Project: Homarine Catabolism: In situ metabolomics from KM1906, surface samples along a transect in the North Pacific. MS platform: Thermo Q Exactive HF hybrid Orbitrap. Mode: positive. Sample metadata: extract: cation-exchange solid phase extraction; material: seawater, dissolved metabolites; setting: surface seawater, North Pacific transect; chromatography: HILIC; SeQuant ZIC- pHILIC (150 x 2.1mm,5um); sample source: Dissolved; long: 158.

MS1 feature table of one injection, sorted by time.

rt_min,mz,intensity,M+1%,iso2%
14.43,596.898,2.3e4,-,-
14.43,97.051,1.8e4,-,-
14.43,106.066,1.8e4,-,-
14.43,440.993,1.7e4,-,-
14.43,407.936,1.6e4,-,-
14.44,602.915,6.1e4,-,-
14.44,179.010,4.4e4,-,-
14.44,254.973,2.3e4,-,-
14.44,714.950,2.2e4,-,-
14.44,832.903,2.0e4,-,-
14.44,416.373,1.8e4,-,-
14.44,484.961,1.7e4,-,-
14.44,325.999,1.7e4,-,-
14.44,97.017,1.6e4,-,-
14.44,136.076,1.6e4,-,-
14.44,261.143,1.6e4,-,-
14.46,712.953,6.8e4,-,-
14.46,717.909,4.3e4,-,-
14.46,722.864,2.5e4,-,-
14.46,675.937,2.0e4,-,-
14.46,109.076,1.6e4,-,-
14.46,790.930,1.5e4,-,-
14.49,486.859,2.8e4,-,-
14.49,184.024,2.6e4,-,-
14.49,195.088,1.8e4,-,-
14.49,120.957,1.6e4,-,-
14.50,292.942,4.3e4,-,-
14.50,412.891,3.0e4,-,-
14.50,122.060,2.1e4,-,-
14.50,176.962,1.9e4,-,-
14.50,185.117,1.8e4,-,-
14.50,727.819,1.6e4,-,-
14.50,721.803,1.6e4,-,-
14.50,185.154,1.5e4,-,-
14.52,492.876,3.5e4,-,-
14.52,227.269,1.8e4,-,-
14.52,124.040,1.6e4,-,-
14.52,256.165,1.6e4,-,-
14.54,335.910,2.3e4,-,-
14.54,276.975,2.1e4,-,-
14.54,97.085,1.5e4,-,-
14.55,220.916,1.1e5,-,-
14.55,285.964,6.2e4,-,-
14.55,340.865,6.1e4,-,-
14.55,223.977,6.0e4,-,-
14.55,240.906,5.9e4,-,-
14.55,377.882,5.0e4,-,-
14.55,278.862,4.1e4,-,-
14.55,264.884,3.7e4,-,-
14.55,502.787,2.7e4,-,-
14.55,405.913,2.6e4,-,-
14.55,303.914,1.8e4,-,-
14.55,172.133,1.8e4,-,-
14.57,297.898,4.1e4,-,-
14.57,338.924,3.6e4,-,-
14.57,244.024,2.7e4,-,-
14.57,404.819,2.6e4,-,-
14.57,417.847,2.3e4,-,-
14.57,493.900,1.8e4,-,-
14.57,384.833,1.7e4,-,-
14.57,199.930,1.5e4,-,-
14.58,260.001,7.3e4,-,-
14.58,284.870,7.1e4,-,-
14.58,240.956,6.7e4,-,-
14.58,618.804,3.1e4,-,-
14.58,239.128,2.4e4,-,-
14.58,166.050,1.7e4,-,-
14.58,540.827,1.6e4,-,-
14.58,227.265,1.5e4,-,-
14.60,420.877,6.2e4,-,-
14.60,218.975,5.2e4,-,-
14.60,378.905,4.2e4,-,-
14.60,180.894,3.3e4,-,-
14.60,342.900,3.1e4,-,-
14.60,224.979,2.6e4,-,-
14.60,520.355,2.5e4,-,-
14.60,319.879,2.3e4,-,-
14.60,306.852,2.0e4,-,-
14.60,377.909,1.6e4,-,-
14.61,125.071,9.4e4,-,-
14.61,498.855,5.2e4,34,-
14.61,239.923,4.7e4,-,-
14.61,300.928,4.1e4,-,-
14.61,270.885,2.2e4,-,-
14.61,238.888,2.1e4,-,-
14.61,576.833,2.0e4,-,-
14.61,166.916,2.0e4,-,-
14.61,223.945,1.8e4,-,-
14.61,89.060,1.6e4,-,-
14.61,109.065,1.5e4,-,-
14.63,520.837,2.5e4,-,-
14.65,204.913,5.4e4,-,-
14.66,360.868,2.0e4,-,-
14.68,186.953,2.4e4,-,-
14.68,335.978,2.3e4,-,-
14.68,379.903,1.5e4,-,-
14.69,234.077,7.8e4,-,-
14.69,416.373,1.8e4,-,-
14.69,462.147,1.5e4,-,-
14.71,338.885,2.2e4,-,-
14.71,208.935,2.0e4,-,-
14.71,227.201,1.7e4,-,-
14.71,231.159,1.6e4,-,-
14.71,212.212,1.6e4,-,-
14.73,200.968,2.1e4,-,-
14.73,88.022,1.6e4,-,-
14.74,315.921,1.8e4,-,-
14.74,294.973,1.7e4,-,-
14.74,172.097,1.6e4,-,-
14.74,360.181,1.5e4,-,-
14.76,60.058,4.5e4,-,-
14.76,275.928,1.6e4,-,-
14.79,186.944,2.0e4,-,-
14.80,300.885,3.7e4,-,-
14.82,178.986,2.2e4,-,-
14.82,261.121,1.9e4,-,-
14.84,89.108,5.6e4,-,-
14.84,193.002,1.9e4,-,-
14.85,125.071,8.9e4,-,-
14.85,397.916,4.9e4,-,-
14.88,188.128,1.9e4,-,-
14.88,157.122,1.5e4,-,-
14.90,207.018,2.0e4,-,-
14.90,227.267,1.7e4,-,-
14.90,416.862,1.5e4,-,-
14.91,278.903,9.0e4,-,-
14.91,234.918,4.3e4,-,-
14.91,139.988,2.9e4,-,-
14.91,149.117,1.8e4,-,-
14.91,660.816,1.5e4,-,-
14.93,479.864,2.8e4,-,-
14.93,552.871,2.7e4,50,-
14.95,142.939,6.8e4,-,-
14.96,294.952,5.8e4,-,-
14.96,383.877,1.9e4,-,-
14.98,313.996,3.2e4,-,-
14.99,139.050,1.6e4,-,-
15.01,460.854,1.9e4,-,-
15.01,124.040,1.7e4,-,-
15.02,478.866,5.3e4,-,-
15.02,318.939,4.7e4,-,-
15.04,156.991,2.4e4,-,-
15.04,280.900,1.7e4,-,-
15.05,122.060,1.7e4,-,-
15.07,249.185,1.5e4,-,-
15.09,164.971,1.5e4,-,-
15.10,595.882,1.6e4,-,-
15.12,77.039,3.3e4,-,-
15.15,73.065,1.8e4,-,-
15.20,156.077,1.6e4,-,-
15.21,195.122,1.7e4,-,-
15.21,209.154,1.6e4,-,-
15.23,356.881,3.0e4,-,-
15.23,420.332,1.8e4,-,-
15.23,591.923,1.8e4,-,-
15.24,238.035,3.9e4,-,-
15.24,313.983,3.8e4,-,-
15.24,289.248,1.8e4,-,-
15.24,104.107,1.5e4,-,-
15.26,547.916,1.6e4,-,-
15.26,210.196,1.6e4,-,-
15.31,77.039,3.4e4,-,-
15.31,227.263,1.8e4,-,-
15.31,230.175,1.5e4,-,-
15.37,85.051,3.5e4,-,-
15.37,137.057,2.2e4,-,-
15.37,97.051,2.0e4,-,-
15.37,70.041,1.9e4,-,-
15.37,86.097,1.8e4,-,-
15.37,107.061,1.7e4,-,-
15.37,122.060,1.6e4,-,-
15.37,135.067,1.6e4,-,-
15.38,96.056,3.7e4,-,-
15.38,404.859,1.7e4,-,-
15.40,344.892,2.2e4,-,-
15.40,170.096,1.5e4,-,-
15.41,136.022,7.6e4,-,-
15.41,579.867,1.7e4,-,-
15.43,77.039,3.7e4,-,-
15.43,213.077,1.6e4,-,-
15.46,577.871,2.0e4,-,-
15.48,124.041,1.6e4,-,-
15.51,474.894,9.2e4,-,-
15.51,678.827,1.6e4,-,-
15.52,381.881,1.8e4,-,-
15.52,186.944,1.5e4,-,-
15.56,124.041,1.8e4,-,-
15.57,295.973,2.1e4,-,-
15.57,140.107,1.5e4,-,-
15.59,380.894,1.5e4,-,-
15.62,469.938,6.2e4,-,-
15.62,178.123,1.6e4,-,-
15.63,422.912,1.7e4,-,-
15.67,132.102,6.4e4,-,-
15.68,212.165,1.7e4,-,-
15.70,499.894,1.7e4,-,-
15.71,382.877,6.8e4,-,-
15.71,244.933,3.8e4,-,-
15.71,578.868,3.4e4,-,-
15.71,470.938,2.2e4,-,-
15.73,476.891,2.1e4,-,-
15.73,111.039,1.6e4,-,-
15.73,147.080,1.5e4,-,-
15.74,189.114,1.8e4,-,-
15.74,426.884,1.5e4,-,-
15.76,100.113,8.5e4,-,-
15.76,505.860,1.6e4,-,-
15.78,435.951,2.7e4,-,-
15.79,185.117,1.7e4,-,-
15.81,323.910,1.9e4,-,-
15.82,77.039,3.3e4,-,-
15.85,166.064,1.6e4,-,-
15.89,392.960,4.5e4,-,-
15.89,202.144,1.5e4,-,-
15.92,518.901,3.7e4,36,-
15.92,234.134,1.6e4,-,-
15.93,157.122,1.6e4,-,-
15.96,115.087,1.5e4,-,-
15.98,503.865,1.7e4,-,-
15.98,104.107,1.6e4,-,-
16.00,626.846,1.6e4,-,-
16.03,364.866,1.6e4,-,-
16.04,440.906,2.7e4,-,-
16.04,443.899,1.9e4,-,-
16.04,517.904,1.7e4,-,-
16.04,501.888,1.7e4,-,-
16.06,169.086,1.7e4,-,-
16.06,674.856,1.7e4,-,-
16.06,185.154,1.7e4,-,-
16.06,122.060,1.6e4,-,-
16.07,184.889,2.2e4,-,-
16.09,500.890,3.5e4,-,-
16.09,468.942,1.9e4,-,-
16.09,314.147,1.6e4,-,-
16.11,133.097,2.8e4,-,-
16.11,320.969,1.7e4,-,-
16.12,152.128,1.9e4,-,-
16.14,77.039,3.2e4,-,-
16.14,513.946,2.8e4,-,-
16.14,596.878,2.6e4,40,-
16.14,139.075,1.7e4,-,-
16.14,109.076,1.6e4,-,-
16.15,362.929,2.6e4,-,-
16.15,195.088,1.8e4,-,-
16.17,480.860,1.5e4,-,-
16.18,100.040,1.7e4,-,-
16.20,166.050,1.6e4,-,-
16.23,547.916,1.7e4,-,-
16.26,522.872,2.7e4,-,-
16.33,393.958,2.6e4,-,-
16.33,124.097,1.8e4,-,-
16.36,504.862,2.7e4,-,-
16.39,109.065,1.8e4,-,-
16.40,121.101,1.7e4,-,-
16.42,357.973,2.9e4,-,-
16.42,656.845,1.9e4,-,-
16.44,173.081,1.5e4,-,-
16.45,674.856,1.6e4,-,-
16.47,107.061,1.8e4,-,-
16.48,162.907,2.4e4,-,-
16.50,573.912,1.9e4,-,-
16.51,444.895,2.4e4,-,-
16.53,475.893,2.9e4,-,-
16.53,63.064,1.5e4,-,-
16.56,660.816,1.6e4,-,-
16.58,395.920,5.3e4,-,-
16.58,462.147,1.6e4,-,-
16.59,398.913,2.8e4,-,-
16.59,261.143,1.7e4,-,-
16.59,124.041,1.6e4,-,-
16.59,128.082,1.5e4,-,-
16.61,67.042,2.0e4,-,-
16.61,228.105,1.7e4,-,-
16.62,501.888,1.5e4,-,-
16.67,268.970,1.7e4,-,-
16.67,521.876,1.6e4,-,-
16.67,111.039,1.5e4,-,-
16.67,599.853,1.5e4,-,-
16.69,581.842,1.6e4,-,-
16.69,90.056,1.6e4,-,-
16.73,321.914,2.9e4,-,-
16.75,495.935,2.9e4,-,-
16.75,122.060,1.5e4,-,-
16.78,402.885,3.4e4,-,-
16.78,227.259,1.7e4,-,-
16.80,390.964,4.0e4,-,-
16.81,364.867,1.7e4,-,-
16.83,456.883,2.9e4,-,-
16.83,604.821,1.9e4,-,-
16.84,480.860,1.6e4,-,-
16.88,399.891,6.7e4,-,-
16.88,170.118,1.6e4,-,-
16.89,304.900,3.8e4,-,-
16.89,77.039,3.3e4,-,-
16.89,477.869,1.9e4,-,-
16.89,249.185,1.6e4,-,-
16.89,86.097,1.6e4,-,-
16.89,172.097,1.5e4,-,-
16.92,340.268,1.9e4,-,-
16.92,212.212,1.8e4,-,-
16.92,124.041,1.7e4,-,-
16.94,191.164,3.0e4,-,-
16.94,105.070,1.5e4,-,-
16.94,416.862,1.5e4,-,-
16.95,125.108,1.6e4,-,-
16.97,600.849,2.7e4,-,-
16.97,227.257,1.6e4,-,-
16.97,209.154,1.5e4,-,-
16.99,457.880,3.0e4,36,-
16.99,381.880,2.0e4,-,-
17.00,379.902,1.9e4,-,-
17.00,421.873,1.8e4,-,-
17.00,338.870,1.5e4,-,-
17.02,322.910,9.4e4,-,-
17.02,582.839,2.8e4,-,-
17.02,216.159,1.6e4,-,-
17.03,140.082,2.2e4,-,-
17.08,129.091,1.6e4,-,-
17.10,124.041,2.0e4,-,-
17.10,215.164,1.6e4,-,-
17.14,266.915,1.8e4,-,-
17.14,210.196,1.6e4,-,-
17.17,335.978,1.9e4,-,-
17.17,378.863,1.5e4,-,-
17.21,502.881,2.1e4,-,-
17.22,473.897,3.1e4,-,-
17.25,120.056,4.1e4,-,-
17.25,159.022,3.0e4,-,-
17.25,86.097,2.3e4,-,-
17.25,144.081,2.1e4,-,-
17.25,135.067,1.7e4,-,-
17.25,108.045,1.6e4,-,-
17.27,69.045,3.2e4,-,-
17.27,70.041,2.7e4,-,-
17.28,171.102,2.3e4,-,-
17.28,97.051,1.9e4,-,-
17.28,106.066,1.9e4,-,-
17.28,84.045,1.8e4,-,-
17.28,333.056,1.7e4,-,-
17.28,228.105,1.7e4,-,-
17.28,109.076,1.6e4,-,-
17.28,113.046,1.5e4,-,-
17.30,195.122,1.9e4,-,-
17.30,277.098,1.9e4,-,-
17.32,153.127,1.7e4,-,-
17.32,229.199,1.6e4,-,-
17.32,274.894,1.6e4,-,-
17.32,211.062,1.5e4,-,-
17.33,120.972,3.0e4,-,-
17.33,268.893,2.6e4,-,-
17.33,252.046,1.5e4,-,-
17.35,124.041,1.7e4,-,-
17.35,149.117,1.6e4,-,-
17.35,210.196,1.5e4,-,-
17.36,296.918,1.9e4,-,-
17.36,227.260,1.6e4,-,-
17.41,140.959,4.4e4,-,-
17.41,84.058,2.1e4,-,-
17.42,203.956,5.6e4,-,-
17.42,142.948,5.5e4,-,-
17.42,122.007,3.3e4,-,-
17.42,106.972,1.8e4,-,-
17.42,214.984,1.6e4,-,-
17.44,60.064,7.0e4,-,-
17.44,315.921,2.1e4,-,-
17.44,208.934,2.1e4,-,-
17.44,375.938,1.9e4,-,-
17.44,231.159,1.8e4,-,-
17.44,230.916,1.6e4,-,-
17.46,156.991,1.9e4,-,-
17.46,261.143,1.8e4,-,-
17.46,506.853,1.5e4,-,-
17.47,125.082,2.1e4,-,-
17.49,162.929,9.7e4,-,-
17.49,168.946,7.8e4,-,-
17.49,234.918,6.1e4,-,-
17.49,240.918,2.9e4,-,-
17.49,378.863,2.0e4,-,-
17.50,186.944,2.8e4,-,-
17.50,482.837,2.4e4,-,-
17.52,356.881,3.0e4,-,-
17.52,60.058,2.6e4,-,-
17.52,250.051,2.5e4,-,-
17.52,200.968,1.6e4,-,-
17.53,218.936,5.6e4,-,-
17.53,166.065,2.4e4,-,-
17.53,452.881,2.3e4,-,-
17.53,89.060,1.8e4,-,-
17.55,275.928,1.9e4,-,-
17.55,122.060,1.8e4,-,-
17.55,480.859,1.7e4,-,-
17.55,104.107,1.5e4,-,-
17.57,144.927,9.3e4,-,-
17.57,202.922,9.1e4,-,-
17.57,422.869,4.9e4,23,-
17.57,300.885,4.6e4,-,-
17.57,242.907,2.0e4,-,-
17.57,274.910,1.9e4,-,-
17.57,129.091,1.6e4,-,-
17.57,106.972,1.6e4,-,-
